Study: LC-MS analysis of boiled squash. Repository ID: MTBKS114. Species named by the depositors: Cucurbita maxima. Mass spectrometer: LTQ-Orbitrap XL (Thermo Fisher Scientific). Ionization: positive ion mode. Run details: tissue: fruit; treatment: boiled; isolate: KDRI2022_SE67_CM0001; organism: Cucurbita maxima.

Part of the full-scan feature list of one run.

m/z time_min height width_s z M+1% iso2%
102.128 18.53 8.3e5 27 - - -
158.003 18.59 7.6e5 10 - - -
420.186 18.64 7.1e6 8 1 20 2
448.217 18.64 3.2e6 8 1 23 2
102.128 18.66 6.9e5 15 - - -
171.149 18.69 6.3e5 42 - - -
102.128 18.86 6.2e5 12 - - -
158.003 19.12 8.1e5 20 - - -
548.306 19.20 6.1e5 9 1 30 -
434.202 19.34 1.1e7 8 1 21 2
462.233 19.34 3.9e6 10 1 22 2
107.049 19.34 1.8e6 8 1 4 -
439.157 19.34 7.6e5 10 1 18 -
400.217 19.37 1.9e6 8 1 17 1
428.249 19.37 6.3e5 8 1 20 -
505.181 19.51 1.0e6 9 1 28 3
158.003 19.54 7.9e5 71 - - -
400.218 19.74 6.7e5 8 1 19 -
778.331 19.79 6.2e6 8 1 39 9
387.201 19.82 6.1e6 9 1 21 1
207.138 19.82 1.8e6 9 1 13 -
225.148 19.82 6.6e5 9 1 15 -
432.259 19.85 2.5e6 10 1 23 2
662.302 20.10 1.0e6 7 1 30 6
822.339 20.22 1.2e6 8 1 42 10
102.128 20.30 1.4e6 27 1 4 -
412.217 20.52 3.4e6 8 1 18 1
440.249 20.52 9.3e5 8 1 20 -
741.224 20.72 2.4e6 8 1 35 9
771.234 20.80 6.5e6 7 1 37 11
546.291 20.80 7.4e5 8 1 26 4
102.128 20.83 6.4e5 14 - - -
575.233 20.88 7.6e5 12 1 30 4
690.297 21.00 6.1e5 9 1 36 7
383.206 21.11 5.2e6 8 1 21 2
428.264 21.11 1.0e6 8 1 24 -
387.201 21.19 1.4e6 8 1 20 -
158.003 21.25 6.5e5 12 - - -
708.344 21.31 6.1e5 9 1 33 8
473.202 21.39 1.0e6 9 1 22 2
